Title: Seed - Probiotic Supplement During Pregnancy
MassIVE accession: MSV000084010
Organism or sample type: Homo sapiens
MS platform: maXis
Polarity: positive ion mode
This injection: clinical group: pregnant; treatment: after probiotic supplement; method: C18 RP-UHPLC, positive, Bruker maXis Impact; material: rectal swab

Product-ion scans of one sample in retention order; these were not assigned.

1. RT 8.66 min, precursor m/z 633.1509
184.8869:8 223.0628:11 224.0624:7 225.0419:9 266.9969:7 300.0614:7 333.1992:20 355.0689:11 356.0659:14 357.0702:18 358.0610:7 365.1392:7 482.2943:8 598.4008:8 629.4549:9 629.9214:9 630.4057:12 630.4694:17 630.9175:13 631.4186:29 633.1510:999

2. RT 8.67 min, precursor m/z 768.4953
89.0588:6 133.0820:8 177.1086:9 184.0751:11 213.1055:9 337.1054:26 338.1047:8 417.3659:9 449.2308:7 681.4483:7 699.4802:10 699.9754:10 765.4887:16 765.5496:25 766.5013:10 768.4940:999

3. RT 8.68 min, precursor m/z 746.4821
89.0555:9 133.0852:14 155.1000:8 163.1109:7 184.0705:11 243.2096:10 260.2365:18 337.1023:12 449.2378:9 545.5145:7 566.4728:9 680.4398:8 698.4707:22 698.9658:30 699.4689:15 725.8216:7 742.9811:16 743.4670:12 743.5218:25 743.9679:8 744.4649:9 744.5370:9 746.4799:999

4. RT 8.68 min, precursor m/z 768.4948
89.0582:6 149.0942:7 177.1106:8 184.0712:9 247.2021:7 337.1079:12 338.1023:9 365.1373:6 633.1448:6 680.9432:6 687.4191:6 699.4747:6 699.9881:10 765.5093:15 765.9880:7 766.5211:14 768.4939:999

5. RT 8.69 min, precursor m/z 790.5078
85.0984:6 144.0750:12 247.1703:6 337.1013:23 365.1282:9 445.2290:9 447.3228:9 477.3499:11 479.3456:7 568.4955:12 589.5424:6 595.3333:6 702.9520:10 703.4492:7 787.4825:7 787.5471:18 788.0069:6 788.4985:10 788.5693:13 790.5068:999

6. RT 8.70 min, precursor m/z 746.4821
89.0572:5 121.0614:6 133.0834:9 162.9044:5 177.1126:12 260.2353:7 331.1678:6 337.1055:10 365.1377:10 445.2957:5 698.4731:18 698.9706:20 699.4748:6 743.5364:20 744.4805:12 744.5447:10 744.9752:6 746.4816:999

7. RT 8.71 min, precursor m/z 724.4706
89.0562:8 117.0895:8 131.0656:7 593.3258:9 599.4287:36 600.4280:21 621.3312:8 622.3201:8 699.4688:8 699.9749:10 721.1104:6 721.4941:22 721.9548:7 722.4144:9 722.4661:10 724.4676:999

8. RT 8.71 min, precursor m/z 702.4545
698.9721:372 699.4769:999 699.9790:690 700.4802:308 702.4553:212

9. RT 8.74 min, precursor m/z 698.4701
115.0709:5 695.4834:10 696.4780:6 698.4709:999

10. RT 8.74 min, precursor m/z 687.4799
99.0776:131 115.0734:935 117.0895:193 156.0934:181 173.1157:153 175.1292:194 185.1132:185 231.1576:141 311.1826:199 329.1908:221 369.2241:87 387.2352:498 388.2379:101 389.2526:163 445.2769:405 447.2937:148 503.3218:296 505.3394:114 561.3618:172 563.3745:114 619.3936:88 658.4222:93 677.4520:106 679.4583:119 684.4525:999 684.9586:570 685.4594:438 685.9617:152

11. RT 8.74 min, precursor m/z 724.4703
71.0838:5 89.0599:8 117.0894:7 177.1139:5 187.0958:7 397.3794:5 419.2199:8 599.4198:14 621.3306:14 622.3245:9 667.3387:8 681.4061:5 695.7230:5 698.4749:6 720.9744:6 721.4485:11 721.4875:12 722.4670:9 722.9459:6 724.4677:999

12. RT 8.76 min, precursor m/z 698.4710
121.0634:7 694.9293:6 695.4043:5 695.4695:9 695.5543:6 696.4619:5 696.5588:5 698.4714:999

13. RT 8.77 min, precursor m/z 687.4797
115.0735:139 117.0876:33 175.1292:34 311.1829:48 387.2330:70 445.2790:67 503.3178:43 619.3997:35 658.4326:38 661.4500:63 661.9499:58 677.4513:30 684.4543:999 684.9575:907 685.4601:403 685.9606:111

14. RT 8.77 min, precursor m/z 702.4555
117.0878:22 365.1349:33 698.4692:32 698.9727:380 699.4752:570 699.9775:310 700.4816:156 702.4550:999

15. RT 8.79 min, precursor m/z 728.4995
337.1028:7 702.4568:7 724.9699:112 725.4732:99 725.8325:29 725.9749:40 726.1715:16 726.4979:19 726.9817:5 728.5005:999

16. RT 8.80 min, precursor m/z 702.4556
87.0416:10 99.0782:10 108.0827:10 115.0731:11 117.0883:23 157.1224:8 175.1317:21 337.1029:20 365.1366:53 698.9703:160 699.4780:272 699.9795:227 700.4789:100 702.4547:999

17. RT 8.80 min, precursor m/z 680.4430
133.0852:12 337.1034:152 338.1059:44 365.1353:374 366.1372:44 367.1428:12 661.4530:48 661.9531:14 677.4590:46 677.9429:13 678.4515:17 680.4417:999

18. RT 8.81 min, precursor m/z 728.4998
724.9709:30 725.4772:28 725.8302:14 725.9730:8 726.1694:10 726.4994:9 728.5000:999

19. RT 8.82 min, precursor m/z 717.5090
81.0290:141 99.0777:179 115.0730:147 117.0891:836 157.1013:303 157.1189:345 175.1319:797 186.1220:375 233.1735:431 313.1978:361 331.2085:354 371.2390:161 389.2506:940 445.2801:127 447.2940:999 448.2948:258 503.3196:149 505.3340:851 506.3404:181 561.3609:184 563.3761:552 564.3795:204 621.4191:562 622.4252:176 679.4619:371 680.4563:256 680.9388:139 715.5352:214

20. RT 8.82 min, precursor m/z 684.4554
115.0725:8 295.0125:12 313.0191:7 366.1376:9 367.1390:8 658.4268:8 661.4516:54 661.9567:41 662.4539:10 680.4438:10 680.9413:240 681.4442:169 681.9427:57 682.4454:18 684.4550:999

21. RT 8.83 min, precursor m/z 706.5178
59.0494:47 87.0424:243 97.0641:43 99.0787:133 108.0839:410 115.0733:263 117.0892:471 118.0933:78 137.1036:144 157.1194:276 159.1349:53 166.1239:138 175.1313:434 176.1339:70 215.1644:41 233.1744:164 251.1843:55 309.2254:60 337.1042:105 365.1360:611 366.1400:163 367.2569:38 680.4335:62 702.4524:58 702.9573:999 703.4583:783 703.9582:235 704.4567:102

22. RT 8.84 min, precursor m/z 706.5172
87.0425:533 99.0785:592 108.0839:999 115.0735:426 117.0888:956 137.1045:480 157.1204:554 158.1235:109 159.1354:92 166.1266:184 173.1168:126 175.1317:919 204.1524:89 215.1613:100 233.1742:442 251.1845:100 291.2140:108 309.2275:119 365.1367:754 366.1401:259 367.2652:146 680.4346:107 702.9557:857 703.4576:762 703.5300:169 703.9637:217 704.4617:134 704.5226:95

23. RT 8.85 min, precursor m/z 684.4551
365.1347:8 366.1434:19 367.1444:16 397.2157:7 658.4336:26 660.4357:8 661.4532:49 661.9553:16 662.4548:20 680.4487:15 680.9446:245 681.4445:200 681.9475:76 682.4528:26 682.7672:9 682.9476:9 684.4550:999

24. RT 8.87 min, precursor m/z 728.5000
337.1034:21 725.4977:7 725.8317:8 726.1694:6 728.4996:999

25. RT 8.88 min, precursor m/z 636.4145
89.0608:11 271.1496:14 325.1982:26 333.2053:14 337.1031:25 463.2610:12 633.1573:17 633.4435:47 634.1484:18 634.4435:29 636.4146:999

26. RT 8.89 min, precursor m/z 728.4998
337.1039:12 725.4989:8 725.8316:8 726.1665:9 728.4997:999

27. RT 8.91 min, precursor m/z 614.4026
170.1151:14 243.1186:13 331.1680:12 335.2161:11 337.1099:15 571.3456:10 611.3542:17 611.4066:18 611.4476:27 612.3822:15 614.4026:999

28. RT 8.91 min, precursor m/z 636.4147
283.2671:17 325.2012:70 325.2713:17 333.2021:22 334.2067:16 337.1067:29 495.3056:22 633.1484:20 633.4261:61 634.0594:16 634.1534:26 634.4215:26 636.4136:999

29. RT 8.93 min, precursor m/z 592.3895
93.0680:16 184.8867:15 307.1859:16 365.1403:17 589.4083:97 590.4160:49 592.3896:999

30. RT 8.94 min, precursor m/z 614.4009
184.8895:28 315.1946:23 594.5917:20 611.4143:47 611.8990:21 612.3857:24 612.4197:37 614.4014:999

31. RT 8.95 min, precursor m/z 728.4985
337.1054:13 568.4985:7 725.4091:10 725.4959:45 725.8358:40 726.1671:36 726.4965:35 726.8288:8 726.9872:18 728.4992:999

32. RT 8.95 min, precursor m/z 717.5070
81.0297:145 115.0737:921 117.0883:340 157.1198:137 173.1159:136 175.1308:230 185.1130:143 233.1722:143 311.1817:195 329.1902:162 369.2237:145 387.2353:481 389.2504:314 445.2774:426 446.2837:148 447.2947:283 503.3236:367 505.3323:261 561.3605:217 563.3771:163 619.4057:201 621.4179:180 679.4585:207 713.9769:999 714.4785:847 714.9819:259 715.4835:149 715.5336:187

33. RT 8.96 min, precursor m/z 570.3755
184.8936:30 223.1236:31 261.1154:35 271.1506:32 317.1700:39 337.1017:43 567.3865:41 568.3622:48 570.3745:999

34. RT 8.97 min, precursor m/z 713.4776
81.0300:23 97.0629:15 115.0738:142 117.0895:30 173.1162:20 175.1319:19 311.1795:23 329.1923:17 387.2361:61 389.2495:48 445.2779:69 446.2735:16 447.2921:27 503.3206:58 505.3374:32 561.3659:23 563.3846:25 619.4097:25 621.4138:22 677.4493:23 679.4625:26 690.4745:41 690.9759:23 691.4918:17 709.9634:57 710.4632:38 711.4783:16 713.4768:999

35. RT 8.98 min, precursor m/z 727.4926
337.1022:22 338.1178:12 550.4873:6 568.4943:12 569.4890:9 594.3334:8 622.3413:11 651.4335:6 691.9697:6 724.3917:8 724.4995:12 724.9731:10 725.4167:7 725.4963:125 725.8320:174 727.4924:999

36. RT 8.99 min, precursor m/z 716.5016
115.0737:51 690.4760:48 690.9743:37 713.4766:999 713.9774:828 714.4816:398 714.9813:132

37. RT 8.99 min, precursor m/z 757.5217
365.1353:5 753.9883:8 754.4993:14 755.5601:11 757.5211:999

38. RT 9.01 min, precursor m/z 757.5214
754.4825:5 755.5661:6 757.5219:999

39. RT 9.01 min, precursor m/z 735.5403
87.0420:120 99.0763:113 101.0919:65 108.0829:343 115.0727:326 117.0895:999 137.1051:108 157.1206:318 166.1263:105 175.1309:561 205.1941:55 233.1786:291 251.1857:72 291.2166:62 309.2249:113 337.1049:217 367.2650:61 690.4872:80 691.4820:56 731.9743:198 732.4785:186 732.5376:75 732.9871:107 733.4965:145

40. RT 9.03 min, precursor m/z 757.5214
756.5140:19 757.0142:13 757.5219:999

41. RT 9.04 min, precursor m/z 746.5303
81.0306:171 99.0789:199 115.0735:168 117.0891:917 157.1017:332 157.1200:276 175.1311:660 186.1232:371 233.1726:380 313.1974:331 331.2078:343 371.2392:212 389.2494:999 390.2550:233 445.2767:171 447.2934:984 448.2972:223 503.3164:165 505.3363:766 506.3405:269 563.3777:625 564.3857:175 621.4186:552 622.4243:231 679.4632:514 680.4657:208 737.5041:467 738.5138:158

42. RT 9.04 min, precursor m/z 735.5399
79.0642:55 87.0428:316 97.0618:76 99.0786:195 101.0948:81 108.0842:619 115.0732:292 117.0893:879 118.0911:52 137.1045:232 157.1215:549 158.1239:105 166.1257:213 175.1304:999 176.1340:105 233.1744:362 234.1766:73 251.1815:57 291.2139:83 309.2261:112 337.1114:49 367.2680:130 425.3107:145 483.3561:54 731.9807:85 732.4780:81 733.4705:70 733.9878:51

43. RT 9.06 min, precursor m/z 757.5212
756.5139:43 757.0147:33 757.5212:999

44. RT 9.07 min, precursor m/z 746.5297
81.0291:153 99.0781:178 115.0734:262 117.0893:883 157.1016:260 157.1193:247 175.1310:624 186.1229:355 233.1734:390 313.1957:295 331.2089:385 371.2391:275 389.2510:999 390.2523:159 445.2773:156 447.2920:942 448.2969:240 505.3344:795 506.3380:246 561.3620:194 563.3782:722 564.3810:218 621.4197:659 622.4202:201 679.4634:564 680.4669:211 737.5062:415 738.5082:167

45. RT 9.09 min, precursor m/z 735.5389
79.0630:125 87.0424:349 97.0631:76 99.0788:344 101.0569:55 101.0944:69 108.0838:742 115.0734:379 116.0771:55 117.0894:999 118.0925:67 137.1048:300 157.1208:461 158.1237:51 159.1360:58 166.1257:135 173.1164:46 175.1314:639 176.1360:67 215.1624:46 231.1564:46 233.1728:339 234.1763:50 291.2166:105 309.2235:114 367.2653:105 425.3123:56 483.3517:47

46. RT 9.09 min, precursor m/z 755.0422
99.0779:320 115.0732:543 117.0902:999 157.1179:324 175.1299:472 186.1205:437 313.1941:322 389.2498:580 447.2877:787 503.3085:368 505.3315:752 563.3735:675 621.4214:562 679.4771:419 737.5075:452 752.4928:995 752.9857:951 753.4893:794

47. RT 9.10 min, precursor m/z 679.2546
337.1049:525 338.1045:57 365.1356:999 366.1393:294 367.1396:38 676.4803:36 677.4669:247

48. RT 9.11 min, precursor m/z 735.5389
87.0426:494 97.0618:75 99.0794:362 101.0591:84 101.0946:102 108.0841:691 115.0732:466 116.0780:47 117.0890:999 118.0923:82 133.0821:46 137.1049:248 157.1208:405 158.1228:50 159.1362:63 166.1262:105 173.1158:53 175.1310:821 176.1353:65 195.1484:60 215.1633:65 231.1591:50 233.1734:319 291.2125:82 309.2265:127 349.2609:55 367.2689:89 425.3105:123

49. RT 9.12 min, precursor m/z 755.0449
115.0756:628 117.0890:542 157.0998:464 175.1322:595 186.1236:585 233.1756:373 337.1004:423 389.2498:999 447.2970:808 505.3358:918 563.3838:656 564.3879:461 621.4176:621 679.4655:782 680.4719:373 737.5129:733 751.5222:649 751.9938:411 752.4875:723 753.4494:442 753.5339:523

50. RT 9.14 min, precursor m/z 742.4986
81.0295:94 99.0780:79 115.0735:501 117.0891:244 156.0929:80 157.1011:78 157.1212:87 175.1316:178 186.1211:71 311.1818:100 313.1965:101 329.1949:77 331.2099:100 387.2348:288 389.2504:242 445.2779:235 447.2939:329 448.2975:93 503.3207:189 505.3353:294 561.3650:149 563.3771:199 619.3987:104 621.4230:221 677.4470:94 679.4638:185 737.5065:149 742.4992:999

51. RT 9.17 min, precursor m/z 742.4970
81.0291:25 97.0629:21 99.0797:23 115.0725:130 117.0893:44 157.1003:23 175.1303:41 313.1974:29 329.1948:26 387.2353:73 389.2505:53 445.2791:69 447.2939:89 503.3229:58 505.3342:63 561.3568:36 563.3780:50 619.4012:39 621.4243:32 677.4478:18 679.4573:33 719.4962:35 720.0026:24 735.4893:25 737.5019:28 739.5092:18 739.5720:27 742.4981:999
